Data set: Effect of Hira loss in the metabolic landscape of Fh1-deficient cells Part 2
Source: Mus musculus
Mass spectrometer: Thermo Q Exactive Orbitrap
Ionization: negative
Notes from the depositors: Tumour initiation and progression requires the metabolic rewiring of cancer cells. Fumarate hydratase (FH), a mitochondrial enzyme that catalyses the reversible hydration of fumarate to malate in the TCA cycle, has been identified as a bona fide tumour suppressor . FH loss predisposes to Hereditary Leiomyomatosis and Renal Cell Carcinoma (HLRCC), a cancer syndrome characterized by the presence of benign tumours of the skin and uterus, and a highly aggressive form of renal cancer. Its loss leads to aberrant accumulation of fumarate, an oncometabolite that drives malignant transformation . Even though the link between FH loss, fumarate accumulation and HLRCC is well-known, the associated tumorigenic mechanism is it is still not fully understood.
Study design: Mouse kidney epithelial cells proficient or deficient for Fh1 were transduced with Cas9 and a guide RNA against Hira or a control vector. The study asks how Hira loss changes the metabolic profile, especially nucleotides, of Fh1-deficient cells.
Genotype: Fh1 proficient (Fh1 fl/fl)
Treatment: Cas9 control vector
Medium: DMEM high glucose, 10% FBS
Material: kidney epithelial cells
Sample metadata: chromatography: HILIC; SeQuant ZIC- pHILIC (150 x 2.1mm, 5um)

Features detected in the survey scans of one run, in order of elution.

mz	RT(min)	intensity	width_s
153.031	5.79	8.7e4	23
300.009	5.82	1.1e5	34
390.189	5.86	1.7e5	32
283.078	5.88	3.3e5	28
116.080	5.90	3.2e5	5
294.180	5.90	1.2e5	138
215.023	5.90	1.2e5	18
73.030	5.92	8.8e5	11
156.067	5.92	1.9e5	5
467.184	5.94	1.2e5	28
223.109	5.94	9.8e4	36
342.135	5.94	9.4e4	28
312.012	5.94	9.2e4	50
325.156	5.94	8.7e4	43
116.067	5.96	1.8e5	6
144.067	5.96	1.5e5	28
256.060	5.96	1.4e5	21
131.046	5.96	9.6e4	23
117.019	5.98	4.6e5	23
173.057	5.98	1.5e5	35
281.112	5.98	1.3e5	44
116.059	5.98	1.2e5	15
116.084	5.98	1.0e5	16
222.098	5.98	8.9e4	18
115.921	6.01	1.7e5	34
175.072	6.03	3.9e5	45
74.991	6.03	2.2e5	266
170.082	6.03	1.2e5	138
233.078	6.05	8.7e5	18
73.030	6.05	8.1e5	7
152.996	6.05	2.6e5	39
386.183	6.05	1.7e5	33
313.005	6.05	1.6e5	20
310.130	6.05	1.3e5	58
117.069	6.05	1.2e5	20
271.052	6.05	8.8e4	16
76.970	6.05	8.4e4	67
296.074	6.07	7.0e5	19
143.046	6.07	4.5e5	18
140.072	6.07	3.6e5	166
172.958	6.07	2.4e5	34
315.002	6.07	1.9e5	19
123.902	6.07	1.1e5	36
95.980	6.09	8.6e4	122
171.066	6.11	6.7e5	58
269.055	6.11	2.6e5	15
116.076	6.11	2.3e5	23
226.109	6.11	2.3e5	57
206.047	6.13	3.8e5	86
403.184	6.13	2.3e5	15
144.030	6.13	1.0e5	38
381.204	6.15	2.8e5	35
123.116	6.15	2.3e5	20
98.025	6.17	7.1e5	35
105.019	6.17	5.3e5	29
355.098	6.17	1.9e5	86
272.019	6.17	1.1e5	45
343.064	6.17	1.1e5	35
92.026	6.19	1.3e5	186
328.156	6.19	9.4e4	36
235.121	6.19	8.9e4	48
250.037	6.23	2.2e5	88
78.919	6.23	1.6e5	47
80.917	6.23	1.5e5	29
377.143	6.26	2.9e5	87
171.078	6.26	1.8e5	34
168.078	6.26	1.1e5	23
112.052	6.28	4.7e5	109
421.169	6.30	1.0e5	81
84.009	6.32	4.6e5	219
116.929	6.32	3.8e5	131
268.140	6.32	1.0e5	14
149.045	6.32	1.0e5	11
80.917	6.34	4.1e5	6
242.080	6.34	3.2e5	36
117.056	6.36	1.3e5	123
389.194	6.38	4.1e5	20
187.038	6.38	1.8e5	23
321.167	6.40	5.9e5	19
118.051	6.40	2.7e5	140
214.057	6.40	2.2e5	20
216.099	6.40	1.6e5	49
227.093	6.40	1.0e5	125
73.030	6.42	8.7e5	23
311.116	6.42	7.1e5	15
85.030	6.42	5.9e5	14
173.043	6.42	1.8e5	16
149.046	6.42	1.3e5	9
265.074	6.44	1.2e5	19
390.198	6.44	8.7e4	15
362.150	6.46	2.4e5	18
310.119	6.46	1.7e5	15
280.104	6.46	9.5e4	23
133.051	6.46	9.1e4	20
266.125	6.49	6.1e5	14
103.999	6.49	4.6e5	148
145.062	6.49	1.8e5	36
187.098	6.49	1.1e5	44
114.060	6.49	9.4e4	8
105.019	6.51	5.6e5	6
114.060	6.53	1.4e5	16
149.046	6.53	8.2e4	15
106.041	6.55	8.9e4	9
147.030	6.57	1.3e5	98
98.025	6.59	7.0e5	19
105.019	6.59	5.3e5	5
201.077	6.59	1.5e5	74
215.047	6.59	9.6e4	69
215.093	6.59	8.5e4	74
302.007	6.61	1.9e5	28
240.144	6.61	1.1e5	136
231.991	6.61	9.7e4	15
303.100	6.61	9.0e4	28
115.053	6.61	8.8e4	19
142.917	6.63	8.7e5	25
140.919	6.63	8.5e5	23
85.030	6.63	5.8e5	25
156.067	6.63	2.5e5	65
300.009	6.63	1.7e5	33
486.113	6.63	1.5e5	39
187.061	6.63	1.0e5	58
463.128	6.65	1.8e5	24
169.850	6.65	1.4e5	30
219.166	6.65	1.0e5	108
114.051	6.65	8.5e4	18
290.007	6.67	3.1e5	28
295.084	6.67	2.0e5	16
167.851	6.67	1.2e5	31
262.145	6.67	1.0e5	131
319.049	6.67	9.1e4	34
566.039	6.70	2.1e5	21
269.961	6.70	1.3e5	25
116.060	6.70	1.0e5	20
461.130	6.72	1.8e5	29
564.041	6.72	1.1e5	23
317.051	6.72	9.0e4	30
222.765	6.72	8.5e4	29
111.009	6.74	8.3e4	101
182.825	6.76	1.1e5	21
237.092	6.76	9.5e4	28
180.842	6.78	1.6e5	24
484.115	6.78	1.5e5	42
178.844	6.78	1.5e5	23
267.963	6.78	1.2e5	25
73.030	6.80	8.7e5	13
254.882	6.80	2.2e5	27
252.884	6.80	1.9e5	27
136.033	6.82	4.2e5	49
123.902	6.88	1.1e5	15
178.815	6.97	8.4e4	14
213.784	6.97	8.2e4	8
73.030	6.99	8.5e5	19
224.013	6.99	2.4e5	11
85.030	7.01	5.7e5	15
248.973	7.01	2.6e5	252
226.010	7.01	8.4e4	11
219.165	7.03	1.2e5	32
154.037	7.05	2.4e5	118
167.837	7.07	2.9e5	25
171.832	7.07	1.7e5	25
132.900	7.10	1.1e5	53
169.834	7.12	3.2e5	26
219.166	7.12	9.8e4	41
258.982	7.14	9.6e5	20
315.094	7.14	1.3e5	20
94.925	7.16	3.8e5	9
457.146	7.16	2.4e5	30
515.104	7.16	1.7e5	21
575.060	7.16	1.0e5	15
136.892	7.18	6.7e5	55
323.079	7.18	2.1e5	31
361.975	7.18	1.7e5	21
517.101	7.18	1.2e5	20
304.016	7.20	3.8e5	55
306.013	7.20	2.8e5	28
573.063	7.20	8.8e4	16
92.928	7.22	6.6e5	10
154.869	7.22	8.3e4	21
73.030	7.24	7.6e5	15
363.972	7.24	1.9e5	20
170.833	7.24	1.5e5	32
136.863	7.24	1.3e5	24
149.046	7.24	9.6e4	10
168.836	7.26	1.0e5	24
256.060	7.28	3.7e5	27
135.895	7.28	2.5e5	49
121.030	7.30	1.1e6	21
417.189	7.30	2.0e5	15
101.024	7.32	4.0e5	6
71.014	7.32	2.2e5	15
397.116	7.32	1.1e5	7
94.925	7.35	6.4e5	14
308.116	7.35	1.6e5	17
139.007	7.35	1.2e5	17
214.943	7.35	1.1e5	6
87.009	7.37	5.7e5	184
245.043	7.39	8.2e5	26
152.872	7.39	1.3e5	22
258.057	7.39	1.1e5	29
366.109	7.41	8.5e5	17
215.066	7.41	3.0e5	19
247.040	7.41	2.7e5	27
212.023	7.41	2.4e5	25
217.041	7.41	1.9e5	22
75.009	7.41	1.8e5	9
149.046	7.41	1.3e5	19
443.166	7.41	9.7e4	21
209.067	7.41	8.7e4	25
215.041	7.43	6.7e5	22
113.025	7.43	6.4e5	27
215.047	7.43	3.6e5	14
360.131	7.43	3.1e5	15
156.043	7.43	2.6e5	30
214.999	7.43	2.6e5	6
507.072	7.43	1.7e5	31
215.061	7.43	1.5e5	10
242.052	7.43	1.1e5	37
216.998	7.43	8.6e4	20
440.165	7.45	8.6e5	44
161.046	7.45	6.2e5	27
252.066	7.45	1.3e5	28
217.062	7.45	1.1e5	16
137.001	7.45	9.5e4	24
459.142	7.45	9.3e4	20
215.008	7.45	8.8e4	19
397.198	7.45	8.3e4	9
101.024	7.47	5.0e5	26
143.035	7.47	4.4e5	24
71.014	7.47	2.9e5	16
279.099	7.47	1.7e5	24
310.130	7.47	1.4e5	50
391.155	7.49	7.6e5	22
217.019	7.49	2.7e5	22
282.034	7.49	2.6e5	21
139.007	7.49	2.5e5	26
205.083	7.49	2.0e5	32
205.053	7.49	2.0e5	17
427.131	7.49	1.3e5	25
509.069	7.49	1.2e5	15
187.109	7.49	1.1e5	11
476.142	7.49	1.1e5	15
278.044	7.49	9.0e4	14
449.114	7.51	8.7e5	27
246.110	7.51	4.4e5	31
443.079	7.51	1.2e5	15
195.051	7.51	1.2e5	31
88.049	7.51	9.3e4	16
660.201	7.51	8.2e4	7
215.019	7.53	3.2e5	24
217.021	7.53	2.0e5	9
293.010	7.53	1.5e5	21
214.994	7.53	1.3e5	17
247.061	7.55	6.0e5	45
180.060	7.55	3.1e5	14
377.149	7.55	2.6e5	17
329.153	7.55	2.5e5	50
215.062	7.55	2.1e5	9
215.016	7.55	1.6e5	22
392.158	7.55	1.4e5	17
316.140	7.55	1.3e5	24
383.123	7.57	9.4e5	21
450.117	7.57	2.0e5	19
295.984	7.57	1.8e5	29
232.094	7.57	1.8e5	29
399.131	7.57	1.5e5	16
211.039	7.57	1.2e5	24
96.967	7.57	1.1e5	15
307.080	7.57	9.4e4	30
283.030	7.59	9.2e5	26
273.101	7.59	5.6e5	46
361.141	7.59	5.2e5	14
319.007	7.59	4.7e5	21
198.072	7.59	3.5e5	22
249.058	7.59	2.8e5	40
361.008	7.59	2.3e5	30
441.081	7.59	2.2e5	21
175.072	7.59	1.8e5	33
318.010	7.59	1.5e5	17
180.074	7.59	1.4e5	28
399.097	7.59	1.2e5	19
244.119	7.59	1.2e5	35
181.063	7.59	1.1e5	20
202.084	7.59	9.9e4	11
241.094	7.59	8.6e4	20
451.110	7.61	3.6e5	25
368.117	7.61	1.5e5	14
250.050	7.61	1.5e5	40
297.981	7.61	1.4e5	30
214.949	7.61	1.2e5	16
107.050	7.61	9.8e4	9
162.041	7.61	8.8e4	29
198.061	7.61	8.3e4	11
306.077	7.64	6.9e5	39
146.082	7.64	5.7e5	20
168.078	7.64	3.1e5	27
275.099	7.64	1.9e5	39
265.148	7.64	1.4e5	30
242.104	7.64	1.2e5	31
242.115	7.64	1.2e5	27
227.093	7.64	1.0e5	11
196.075	7.66	9.0e5	21
188.093	7.66	7.1e5	31
240.022	7.66	4.3e5	25
210.932	7.66	3.8e5	29
226.109	7.66	2.4e5	28
347.138	7.66	1.7e5	25
253.999	7.66	1.5e5	25
201.088	7.66	1.4e5	25
174.077	7.66	1.2e5	20
349.135	7.66	1.1e5	9
121.030	7.68	9.3e5	13
417.180	7.68	5.0e5	28
328.169	7.68	1.8e5	34
208.935	7.70	9.3e5	30
145.062	7.70	2.5e5	26
163.040	7.70	2.1e5	23
419.177	7.70	1.6e5	25
332.059	7.70	1.3e5	16
172.958	7.70	1.2e5	21
331.150	7.70	1.0e5	30
205.075	7.72	4.4e5	26
312.909	7.72	1.1e5	20
119.050	7.72	9.4e4	20
196.065	7.74	1.1e6	45
174.947	7.74	2.8e5	24
178.054	7.74	2.4e5	40
418.184	7.74	1.2e5	20
181.029	7.74	1.2e5	25
209.934	7.74	1.1e5	19
330.919	7.74	9.9e4	19
274.105	7.74	9.3e4	16
94.981	7.76	6.4e5	5
134.943	7.76	2.1e5	28
239.004	7.76	1.1e5	26
108.902	7.76	9.5e4	25
136.863	7.76	9.2e4	21
180.080	7.78	8.5e4	18
198.954	7.82	1.7e5	20
289.070	7.85	5.9e5	18
132.946	7.85	5.5e5	30
96.922	7.85	2.5e5	40
252.942	7.85	1.1e5	21
286.912	7.85	1.1e5	29
114.031	7.87	6.0e5	15
78.959	7.87	1.4e5	26
232.925	7.87	8.7e4	16
193.013	7.89	1.0e6	14
97.004	7.91	2.6e5	10
158.034	7.91	1.0e5	14
346.891	7.91	9.0e4	20
96.967	7.93	1.3e5	29
96.960	7.93	9.9e4	15
128.892	7.95	1.7e5	34
96.973	7.97	1.3e5	30
165.034	7.99	8.3e5	16
130.889	7.99	1.8e5	28
286.880	8.01	1.3e5	28
83.025	8.03	9.6e4	10
288.877	8.06	8.8e4	19
183.082	8.12	6.8e5	25
838.006	8.12	1.1e5	7
127.015	8.14	3.4e5	119
83.025	8.14	9.2e4	8
837.341	8.16	9.2e4	6
101.024	8.18	3.3e5	21
376.119	8.18	2.3e5	14
303.980	8.18	1.1e5	14
195.976	8.20	2.6e5	19
187.098	8.20	1.2e5	85
96.975	8.20	8.5e4	9
184.086	8.20	8.3e4	14
70.946	8.22	1.8e5	26
248.980	8.22	1.6e5	15
89.970	8.22	1.2e5	19
142.973	8.24	3.6e5	19
140.976	8.24	3.2e5	21
217.078	8.24	2.6e5	14
72.943	8.24	2.3e5	28
164.012	8.24	2.3e5	25
112.999	8.24	1.9e5	49
197.973	8.24	1.7e5	15
144.970	8.24	1.1e5	16
356.984	8.24	9.8e4	6
125.946	8.24	8.9e4	6
183.082	8.26	7.8e5	16
102.020	8.26	3.2e5	33
193.979	8.26	2.5e5	20
197.093	8.26	2.5e5	29
87.973	8.26	2.2e5	19
144.067	8.26	1.6e5	53
192.067	8.26	1.5e5	30
217.134	8.26	1.5e5	19
301.983	8.26	9.6e4	15
166.009	8.26	9.1e4	8
123.949	8.26	9.0e4	6
250.976	8.26	8.7e4	6
111.020	8.28	4.9e5	5
115.004	8.28	3.7e5	30
158.082	8.28	2.2e5	57
146.046	8.28	2.1e5	34
